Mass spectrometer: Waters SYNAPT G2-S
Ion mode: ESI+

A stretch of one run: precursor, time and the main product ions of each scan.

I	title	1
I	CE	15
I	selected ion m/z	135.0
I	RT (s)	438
mz,I
54.7,100.0
68.7,9.1

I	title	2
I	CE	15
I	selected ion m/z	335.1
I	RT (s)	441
mz,I
138.9,100.0
219.0,31.8
201.0,28.4
156.9,27.2
261.0,19.9
159.0,19.6
163.0,17.9
166.9,15.1
133.0,14.2
182.0,14.0
67.0,12.6
159.4,12.6
202.0,12.4
177.0,12.2
61.2,12.0
203.0,11.9
165.0,11.5
221.0,10.1

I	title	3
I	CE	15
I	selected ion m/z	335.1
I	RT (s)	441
mz,I
138.9,100.0
191.0,53.4
156.9,44.9
219.0,42.5
195.0,37.5
79.0,31.6
261.0,23.3
220.0,22.3
262.0,19.4
262.0,15.3
141.0,14.4
272.3,14.2
159.0,14.0
201.0,12.9
261.0,12.5
164.0,12.4
217.0,12.4
69.6,12.0

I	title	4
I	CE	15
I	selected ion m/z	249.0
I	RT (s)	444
mz,I
134.3,100.0
246.3,88.7
54.0,83.5
134.3,67.0
145.2,54.6
133.0,52.6
233.5,52.6
71.3,47.4
198.9,44.3
109.9,42.3
115.1,42.3
147.1,42.3
238.3,39.2
77.0,37.1
119.4,36.1
169.8,35.1
188.2,35.1
222.3,33.0

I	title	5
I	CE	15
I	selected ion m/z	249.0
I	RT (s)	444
mz,I
150.5,100.0
102.1,58.0
249.0,43.0
180.9,39.0
197.0,39.0
153.1,30.0
188.0,26.0
68.4,26.0
249.1,24.0
194.0,23.0
82.9,22.0
137.0,17.0
136.1,16.0
175.1,15.0
199.9,15.0

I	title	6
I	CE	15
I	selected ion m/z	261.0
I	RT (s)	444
mz,I
113.3,100.0
96.5,98.3
224.5,96.7
81.1,86.9
246.1,83.6
79.1,81.9
217.1,81.9
260.8,70.5
115.5,67.2
69.3,63.9
227.1,63.9
123.0,60.6
259.1,60.6
68.0,58.4
119.8,57.3
92.4,54.1
159.0,54.1
104.9,52.4

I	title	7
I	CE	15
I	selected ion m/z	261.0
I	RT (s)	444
mz,I
79.0,100.0
104.2,92.6
83.4,88.9
103.0,68.5
122.9,64.8
218.3,64.8
162.7,57.4
247.0,46.3
141.4,44.4
143.1,42.6
132.0,38.9
180.2,37.0
190.9,35.2
193.8,35.2
131.0,33.3
138.9,33.3
219.0,29.6
111.1,29.4

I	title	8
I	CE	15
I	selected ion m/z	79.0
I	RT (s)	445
mz,I
73.4,100.0
65.3,76.6
60.0,70.2
68.2,59.6
62.7,51.1
58.7,41.7
51.2,40.4
57.5,33.7
74.6,33.2

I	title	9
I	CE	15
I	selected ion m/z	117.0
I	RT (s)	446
mz,I
57.3,100.0
110.0,43.1
68.5,42.2
90.0,41.3
107.9,36.7
109.8,36.7
101.1,34.0
110.8,29.4
92.4,27.5
94.3,26.6
97.2,25.6
72.2,22.9
97.1,22.9
106.8,22.0
62.5,20.2
109.1,20.2
72.9,18.4
56.9,17.4

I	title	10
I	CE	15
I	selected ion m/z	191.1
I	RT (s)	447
mz,I
85.4,100.0
63.0,79.5
184.7,78.4
159.0,67.0
142.2,63.6
98.0,60.2
70.7,59.1
119.0,58.0
133.5,56.8
71.7,54.5
117.0,54.1
108.3,53.4
120.1,50.0
148.1,48.9
149.4,48.9
114.9,47.8
56.6,44.3
79.0,44.3

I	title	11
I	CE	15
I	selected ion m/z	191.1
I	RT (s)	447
mz,I
146.0,100.0
79.0,94.6
85.2,78.0
131.0,74.5
77.0,66.1
134.2,55.9
144.0,49.1
84.3,47.5
117.9,47.5
144.5,45.8
173.4,44.1
171.6,39.0
117.0,37.3
138.9,30.5
148.9,30.5
117.0,28.8
50.2,25.4
149.0,25.4

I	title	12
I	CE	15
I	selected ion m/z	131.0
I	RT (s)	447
mz,I
78.7,100.0
92.1,57.1
59.3,48.8
104.7,44.0
75.4,42.8
72.8,41.7
89.5,39.3
56.8,38.1
113.0,38.1
88.3,36.8
71.5,35.5
102.3,34.5
95.4,33.3
84.4,31.0
90.2,31.0
54.6,29.8
90.7,29.8
65.0,27.4

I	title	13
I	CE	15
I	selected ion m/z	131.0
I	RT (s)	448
mz,I
92.0,100.0
67.4,75.0
87.5,72.0
105.7,68.4

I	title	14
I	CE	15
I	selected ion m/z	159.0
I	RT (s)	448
mz,I
154.4,100.0
101.7,81.4
82.2,80.4
58.7,76.3
113.0,75.8
68.5,69.1
75.9,66.0
129.2,63.9
132.8,53.6
159.0,53.6
117.0,52.8
145.2,48.4
129.0,43.3
131.0,39.2
55.5,38.2
64.1,37.1
103.0,36.1
123.0,35.1

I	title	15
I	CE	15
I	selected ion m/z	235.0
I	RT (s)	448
mz,I
120.9,100.0
138.9,94.4
199.1,84.8
203.1,75.1
178.1,65.5
235.0,61.7
153.0,55.9
105.2,52.1
62.8,48.2
146.9,32.8
162.3,32.8
184.9,30.8
79.0,28.9
156.9,28.9
71.4,27.0
195.1,27.0

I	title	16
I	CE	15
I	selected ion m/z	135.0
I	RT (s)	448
mz,I
135.0,100.0
80.0,75.0
77.0,52.8

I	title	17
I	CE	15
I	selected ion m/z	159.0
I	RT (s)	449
mz,I
75.3,100.0
85.7,41.9
103.0,39.7
131.0,36.8
79.0,35.3
113.0,34.6
87.0,30.2
97.0,28.7
99.8,28.0
85.0,25.0
89.0,21.2
91.0,19.7
87.0,18.4
132.0,16.9
113.8,16.2
89.0,14.7
117.0,14.6
98.2,11.8

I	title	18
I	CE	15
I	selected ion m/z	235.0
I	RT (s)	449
mz,I
235.0,100.0
138.9,77.1
165.0,77.1
108.8,60.2
155.1,58.3
235.0,54.2
201.0,52.7
155.0,50.6
195.0,45.1
99.1,43.3
58.1,41.4
146.9,41.3
161.1,37.6
191.0,33.9
156.9,30.1
157.0,28.2
166.9,28.2

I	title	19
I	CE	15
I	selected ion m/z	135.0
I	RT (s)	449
mz,I
105.0,100.0
68.4,40.4
63.0,32.3
52.9,30.8

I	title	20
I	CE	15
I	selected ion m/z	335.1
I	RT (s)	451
mz,I
138.9,100.0
156.9,33.8
219.0,24.9
122.9,23.9
163.0,23.6
159.0,23.2
261.0,20.3
79.0,19.8
202.0,18.1
104.9,18.1
79.0,17.4
109.6,17.0
88.9,16.5
157.0,16.1
67.5,15.7
164.9,14.8
314.2,12.2
195.0,12.0

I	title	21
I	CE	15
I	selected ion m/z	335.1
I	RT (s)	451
mz,I
138.9,100.0
219.0,75.9
122.9,58.4
191.0,41.9
156.9,39.4
159.0,36.9
261.0,30.4
141.0,27.0
164.9,22.9
261.0,20.7
166.9,20.2
164.0,15.1
79.0,14.2
256.3,14.0
221.0,13.5
114.8,12.7
203.0,12.7
81.1,11.7

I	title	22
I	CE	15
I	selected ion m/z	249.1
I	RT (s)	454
mz,I
52.1,100.0
98.5,80.2
60.6,71.7
90.9,66.0
53.6,56.6
206.6,48.1
204.5,38.7
180.5,36.8
234.3,36.8
87.1,34.9
73.8,34.0
78.7,33.0
228.3,33.0
50.4,32.1
161.1,31.1
76.3,30.2
99.5,30.2
73.7,29.2

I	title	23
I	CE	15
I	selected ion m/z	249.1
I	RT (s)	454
mz,I
168.9,100.0
89.6,77.8
158.4,70.4
235.2,64.8
123.1,53.7
140.1,53.7
133.0,50.0
234.1,48.1
164.9,44.4
191.1,44.4
61.1,38.9
61.6,37.0
93.5,37.0
76.0,35.2
249.1,35.2
60.2,27.8
198.1,25.9

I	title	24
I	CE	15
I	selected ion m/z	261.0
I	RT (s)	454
mz,I
122.0,100.0
128.1,61.4
244.1,53.8
237.3,42.4
227.1,28.3
210.8,27.2
228.3,27.2
182.7,26.6
143.0,25.5
74.9,25.0
203.4,22.8
60.6,22.3
235.4,22.3
140.7,21.7
111.2,21.2
254.4,21.2
60.9,20.1
95.1,19.6

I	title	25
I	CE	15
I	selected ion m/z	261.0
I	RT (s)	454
mz,I
147.0,100.0
163.0,87.5
190.0,81.2
176.0,70.8
85.7,64.6
133.4,64.6
181.0,64.6
219.0,58.3
145.9,52.1
220.1,52.1
221.0,50.0
138.6,45.8
181.5,43.8
133.0,41.7
204.0,41.7
123.9,40.9
75.7,39.6
138.9,39.6

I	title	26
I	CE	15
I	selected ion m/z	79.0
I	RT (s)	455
mz,I
72.9,100.0
56.7,86.1
50.7,71.9
62.5,56.9
75.3,56.9
53.6,47.7
75.1,46.1
63.0,40.0
64.3,33.8
52.6,30.8
68.5,30.8
51.6,29.2
61.0,29.2
63.1,27.7
63.4,23.1

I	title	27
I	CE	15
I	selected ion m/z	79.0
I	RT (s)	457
mz,I
74.1,100.0

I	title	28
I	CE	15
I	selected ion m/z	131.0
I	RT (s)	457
mz,I
84.1,100.0
90.9,79.9
67.4,59.6
87.9,54.3
77.7,35.1
78.7,35.1
126.7,34.1
71.7,31.9
99.6,30.9
71.3,29.8
117.3,27.7
119.8,27.7
119.9,26.6
106.4,24.4
90.3,23.4
81.6,22.1
71.2,21.3
85.7,21.3

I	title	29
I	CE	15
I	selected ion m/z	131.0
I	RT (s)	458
mz,I
119.5,100.0
105.0,82.7
108.6,57.7
66.4,55.8
116.5,48.1
97.1,30.8

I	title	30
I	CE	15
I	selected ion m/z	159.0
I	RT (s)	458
mz,I
117.0,100.0
143.6,52.6
55.3,43.5
105.7,41.5
79.0,35.7
111.9,35.7
140.1,34.4
141.0,34.4
114.0,29.2
129.0,26.6
159.0,26.6
63.0,24.0
119.0,23.4
115.0,22.7
141.1,18.8
97.0,18.2
99.0,18.2
51.4,17.5

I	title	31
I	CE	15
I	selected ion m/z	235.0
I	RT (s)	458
mz,I
138.9,100.0
235.0,43.8
147.1,34.6
72.0,24.3
80.9,23.5
226.1,23.5
142.0,21.6
135.0,21.0
196.0,19.1
177.1,18.5
104.9,17.9
176.1,17.9
208.4,17.9
65.6,17.3
212.9,17.3
222.4,14.8
129.0,13.0
132.2,13.0

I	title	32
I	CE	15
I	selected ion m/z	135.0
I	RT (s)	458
mz,I
93.5,100.0
75.0,53.8
106.0,27.3
59.2,25.4

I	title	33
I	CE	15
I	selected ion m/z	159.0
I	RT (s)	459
mz,I
117.0,100.0
51.5,48.9
79.0,41.2
115.0,26.4
131.0,25.7
87.0,14.3
113.0,13.0
98.0,12.6
63.0,12.1
87.0,12.0
141.0,9.3
64.0,9.2
80.1,8.8
119.0,8.8
131.0,5.1

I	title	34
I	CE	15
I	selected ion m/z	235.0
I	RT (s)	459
mz,I
235.0,100.0
217.5,31.3
156.9,30.5
79.0,21.2
140.9,21.2
138.9,18.6
195.0,18.6
151.0,16.1
129.5,13.6
139.1,11.9
139.1,11.9

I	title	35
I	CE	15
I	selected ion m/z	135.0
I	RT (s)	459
mz,I
105.0,100.0
133.0,60.6
135.0,57.6

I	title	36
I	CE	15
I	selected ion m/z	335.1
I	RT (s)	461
mz,I
138.9,100.0
219.0,41.7
159.0,38.5
219.0,35.1
203.0,34.2
261.0,32.2
149.9,29.1
122.9,27.8
156.9,25.0
234.3,22.2
163.0,21.9
191.0,20.6
165.0,19.2
220.0,18.2
192.0,16.0
59.7,13.9
156.8,13.9
191.0,13.9

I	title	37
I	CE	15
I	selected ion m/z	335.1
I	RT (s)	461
mz,I
138.9,100.0
163.0,68.0
219.0,60.9
261.0,54.3
201.0,34.6
156.9,32.7
261.0,30.3
79.0,30.2
159.0,29.7
122.9,26.8
146.9,26.0
81.1,24.7
141.0,20.1
221.0,18.5
177.0,17.2
189.0,16.7
159.0,16.4
220.9,16.1

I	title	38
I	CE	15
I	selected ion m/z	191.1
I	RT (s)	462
mz,I
103.0,100.0
183.3,67.4
74.7,62.8
73.8,54.6
94.5,48.8
137.4,48.8
87.8,45.3
171.1,44.2
131.0,39.5
170.1,39.5
160.0,36.0
173.8,36.0
67.5,35.9
135.0,34.9
188.2,32.6
96.5,32.4
57.2,31.4
149.5,31.4

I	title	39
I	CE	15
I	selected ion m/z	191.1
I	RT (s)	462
mz,I
149.0,100.0
79.0,95.5
59.2,76.3
89.0,73.8
119.0,62.7
175.0,62.7
53.8,59.3
85.0,58.6
115.0,52.5
185.3,50.8
101.0,49.1
147.2,47.5
127.9,44.1
129.0,37.3
100.6,35.6
133.0,35.6
79.0,32.4
116.9,30.5

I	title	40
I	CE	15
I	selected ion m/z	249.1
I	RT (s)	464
mz,I
188.6,100.0
104.5,66.5
78.6,52.8
67.8,52.1
69.6,44.3
141.1,40.0
249.1,39.3
120.2,33.6
218.0,33.6
61.0,32.2
222.3,32.2
78.4,30.7
205.8,30.0
62.7,29.3
187.2,29.3
218.3,29.3
95.4,28.6
65.9,27.9

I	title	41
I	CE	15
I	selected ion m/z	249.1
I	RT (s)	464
mz,I
150.0,100.0
82.1,96.2
241.3,83.0
249.1,83.0
63.8,62.3
126.1,54.6
218.5,49.0
232.2,45.3
73.9,43.4
194.0,39.6
221.1,39.6
178.0,37.7
168.9,37.4
176.4,35.8
179.1,34.0
150.7,32.1
183.1,32.1
121.3,31.2

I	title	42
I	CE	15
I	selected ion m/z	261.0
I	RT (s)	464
mz,I
73.6,100.0
113.2,91.8
68.9,90.7
79.1,58.2
106.4,57.0
158.6,52.3
200.8,48.9
118.7,47.7
250.2,46.5
109.0,43.0
128.4,41.8
99.1,38.4
72.6,37.2
217.7,37.2
77.0,36.1
141.0,36.1
250.7,36.1
55.5,34.9

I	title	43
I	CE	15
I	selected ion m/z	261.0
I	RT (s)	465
mz,I
122.9,100.0
223.4,56.3
215.7,51.5
175.1,40.7
130.9,38.3
134.9,35.9
138.0,34.7
142.9,34.7
209.1,34.7
138.9,32.3
108.1,31.2
79.0,27.5
158.0,26.3
201.0,25.1
189.0,25.1
112.1,23.7
163.0,23.5
61.5,21.6

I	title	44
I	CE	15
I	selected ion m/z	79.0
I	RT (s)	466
mz,I
50.9,100.0
70.0,100.0
61.1,82.2
71.6,66.7
51.6,60.0
67.9,60.0
75.2,50.7
66.6,46.7
67.2,44.4
53.3,42.2
74.1,35.5

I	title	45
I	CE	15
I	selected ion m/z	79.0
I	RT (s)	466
mz,I
67.2,100.0
54.9,60.0

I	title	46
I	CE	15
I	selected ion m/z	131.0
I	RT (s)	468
mz,I
131.0,100.0
86.6,92.4
118.3,79.2
127.3,79.2
119.5,73.6
58.3,73.5
113.7,66.0
111.0,58.5
122.5,56.6
129.1,56.6
55.3,52.8
90.6,52.8
85.9,47.2
58.5,45.3
67.8,45.1
59.9,44.3
53.6,41.5
86.1,37.7

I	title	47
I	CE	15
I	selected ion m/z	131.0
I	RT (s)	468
mz,I
63.0,100.0
70.9,76.1
79.0,50.0
91.7,50.0
105.0,34.8
119.4,34.8
83.0,32.6
90.7,30.4

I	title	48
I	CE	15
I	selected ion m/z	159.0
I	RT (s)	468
mz,I
117.0,100.0
130.4,84.4
110.3,70.1
101.0,59.7
87.0,55.9
129.0,54.5
111.6,50.6
159.0,45.7
96.9,44.2
134.4,44.2
131.0,42.8
78.6,41.6
114.4,41.6
138.7,41.6
141.3,40.1
50.1,39.0
56.2,39.0
63.5,39.0

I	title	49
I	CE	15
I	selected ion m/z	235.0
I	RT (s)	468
mz,I
235.0,100.0
164.9,51.7
181.1,48.9
138.9,43.3
172.7,41.4
98.2,38.5
158.9,22.6
67.0,21.6
186.2,21.6
166.9,21.5
147.9,20.7
156.9,20.7
120.9,19.7
90.4,18.8
189.4,17.9
86.8,17.8
51.2,16.0
163.2,16.0

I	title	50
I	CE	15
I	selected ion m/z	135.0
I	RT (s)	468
mz,I
63.0,100.0
97.0,91.5
50.8,63.0
120.0,59.9
70.0,47.3

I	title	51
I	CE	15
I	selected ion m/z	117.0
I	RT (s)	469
mz,I
61.9,100.0
63.0,83.8

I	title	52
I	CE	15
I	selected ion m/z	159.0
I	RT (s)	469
mz,I
85.0,100.0
79.0,53.7
129.0,52.2
113.0,30.4
100.0,27.8
131.0,27.8
118.0,25.2
89.0,20.9
150.8,19.1
81.0,19.1
103.0,17.4
131.0,16.5
87.0,14.6
87.0,13.9
101.0,13.0
103.6,13.0
116.0,13.0
117.0,13.0

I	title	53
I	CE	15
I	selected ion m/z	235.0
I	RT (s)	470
mz,I
138.9,100.0
221.0,41.7
140.9,29.2
235.0,24.9
226.5,20.6
235.0,18.2
131.0,16.7
195.0,15.6

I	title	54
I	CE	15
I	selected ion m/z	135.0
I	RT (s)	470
mz,I
135.0,100.0

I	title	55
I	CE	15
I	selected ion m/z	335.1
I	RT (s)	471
mz,I
138.9,100.0
165.0,66.1
219.0,61.4
261.0,42.2
79.0,41.1
175.1,35.9
324.7,33.8
201.0,29.7
120.9,28.6
109.9,25.5
122.9,25.5
305.1,25.0
205.6,24.0
117.1,22.9
305.5,22.4
159.0,22.2
146.9,21.9
205.0,21.4

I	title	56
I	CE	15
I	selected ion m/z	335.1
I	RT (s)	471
mz,I
138.9,100.0
219.0,62.7
139.9,42.5
261.0,39.7
277.0,38.5
131.0,35.7
146.9,31.3
217.0,30.7
79.0,28.5
228.6,27.9
163.8,27.4
82.0,24.0
156.9,23.5
184.0,22.9
123.9,20.7
165.0,20.7
227.1,20.1
148.9,19.0

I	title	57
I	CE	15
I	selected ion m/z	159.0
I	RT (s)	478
mz,I
145.5,100.0
71.0,77.6
113.0,62.1
124.6,56.9
51.3,54.5
80.0,53.1
100.5,51.7
101.0,51.7
128.8,51.7
82.1,49.6
125.6,48.3
81.5,46.6
58.4,41.4
94.6,41.4
104.2,41.4
56.4,40.6
64.7,39.6
103.6,39.2

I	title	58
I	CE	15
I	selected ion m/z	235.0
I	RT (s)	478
mz,I
134.0,100.0
88.7,36.8
121.0,32.0
134.1,25.6
174.2,24.0
138.9,23.2
154.3,20.8
53.5,20.6
115.4,20.0
194.0,20.0
76.8,18.4
85.6,17.6
110.9,17.6
150.0,16.8
218.9,16.8
79.0,15.2
147.0,15.2
104.1,14.0

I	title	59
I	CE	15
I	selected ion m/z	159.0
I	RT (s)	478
mz,I
156.6,100.0
67.3,60.5
113.6,43.9
159.0,39.5

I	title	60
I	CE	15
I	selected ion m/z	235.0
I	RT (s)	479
mz,I
230.1,100.0
200.8,87.8
164.9,68.3
122.9,65.1
199.7,61.0
195.0,41.5
143.0,36.6
91.9,34.2
158.1,34.2

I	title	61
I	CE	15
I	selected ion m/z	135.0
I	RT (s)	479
mz,I
57.6,100.0
135.0,90.2
96.3,87.8
70.9,73.2
109.2,73.2
74.3,73.0
106.1,61.0
74.4,53.7
99.1,53.7
100.5,48.8
67.2,46.3
104.8,46.3
129.9,46.3
131.0,39.0
85.8,36.6
90.6,36.6
123.6,36.6

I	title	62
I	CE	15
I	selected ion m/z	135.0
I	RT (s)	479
mz,I
59.9,100.0
123.9,43.1

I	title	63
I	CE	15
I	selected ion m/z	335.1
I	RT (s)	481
mz,I
138.9,100.0
261.0,55.3
163.0,43.2
139.9,41.7
187.0,41.2
122.9,39.2
255.1,36.2
141.0,32.2
79.0,31.7
153.4,30.7
331.9,29.6
335.2,25.1
119.3,24.6
98.0,24.0
164.9,23.1
306.9,22.6
125.6,21.6
205.6,19.6

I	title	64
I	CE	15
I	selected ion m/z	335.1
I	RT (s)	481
mz,I
138.9,100.0
219.0,73.5
262.0,72.7
140.9,68.4
164.9,53.9
261.0,47.3
230.8,47.0
117.0,46.1
287.1,41.0
195.0,40.2
191.0,38.8
129.0,35.0
142.0,33.3
112.6,32.5
264.0,31.6
252.0,29.1
81.1,28.2
122.7,28.2

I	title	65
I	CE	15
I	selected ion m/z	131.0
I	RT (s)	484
mz,I
58.0,100.0
96.7,84.2
50.8,79.6
67.2,75.1
54.7,72.8
75.3,72.8
78.0,72.8
66.9,70.6
75.7,66.0
99.5,66.0
116.4,63.7
121.0,54.6
127.8,50.0
84.6,47.8
105.0,47.8
60.5,44.2
57.9,43.2
97.4,43.2

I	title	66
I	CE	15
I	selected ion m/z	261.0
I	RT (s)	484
mz,I
157.9,100.0
221.3,94.7
255.0,89.5
163.0,73.7
165.6,73.7
253.1,73.7
242.6,68.4
237.3,65.8
81.0,60.3
157.4,55.3
212.0,55.3
257.1,55.3
220.0,52.1
88.1,51.3
62.0,47.4
134.0,47.4
148.0,42.1
115.0,39.5

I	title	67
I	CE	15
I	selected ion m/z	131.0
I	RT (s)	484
mz,I
102.4,100.0
113.0,63.9
131.0,63.9
112.4,55.6
116.5,55.6

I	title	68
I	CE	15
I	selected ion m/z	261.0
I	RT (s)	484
mz,I
165.0,100.0
141.0,83.7
130.0,79.6
177.1,75.4
201.0,69.4
139.9,57.2
100.3,55.1
201.4,44.9
122.9,42.9
162.9,42.9
209.1,42.9
79.0,38.8
164.0,38.8
181.1,38.8
127.0,36.7
146.9,36.4
107.7,34.7
181.0,34.7

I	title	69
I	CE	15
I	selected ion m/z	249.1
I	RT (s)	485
mz,I
54.6,100.0
87.4,77.4
69.4,76.0
74.2,71.8
106.2,70.4
209.1,67.6
203.0,66.2
119.0,62.0
144.9,52.1
97.1,47.9
71.4,43.7
105.7,43.7
183.6,42.2
145.1,40.8
179.2,40.8
234.3,40.8
242.0,40.8
139.1,40.8

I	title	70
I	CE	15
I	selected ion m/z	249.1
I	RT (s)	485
mz,I
138.9,100.0
156.0,56.1
244.9,56.1
113.0,48.1
63.2,43.9
135.4,39.0

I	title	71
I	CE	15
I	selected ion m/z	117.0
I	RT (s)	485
mz,I
54.9,100.0
96.2,100.0

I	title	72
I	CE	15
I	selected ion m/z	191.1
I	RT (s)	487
mz,I
80.5,100.0
170.3,59.1
174.8,51.3
59.0,47.0
85.0,45.2
131.0,41.7
143.8,40.9
139.2,40.0
90.0,37.4
76.8,36.5
119.0,35.7
52.2,35.6
100.7,30.4
135.7,30.4
93.0,29.6
164.8,29.6
116.9,29.5
80.5,24.4

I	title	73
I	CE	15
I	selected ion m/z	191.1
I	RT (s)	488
mz,I
113.0,100.0
162.0,75.0
172.8,70.0
143.0,53.1
174.3,46.7
169.4,45.0
72.1,38.3
67.9,35.0
137.0,35.0
182.7,35.0
77.0,31.7
153.9,31.7
117.0,28.3

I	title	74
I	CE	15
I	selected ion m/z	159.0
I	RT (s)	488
mz,I
159.0,100.0
113.0,46.0
61.9,44.5
85.0,43.8
132.4,36.5
84.9,35.0
103.0,34.3
87.0,33.6
141.0,33.3
127.0,30.7
72.5,29.9
71.9,29.2
61.4,28.5
130.0,27.7
140.8,27.0
59.0,26.3
81.3,26.3
77.5,24.8
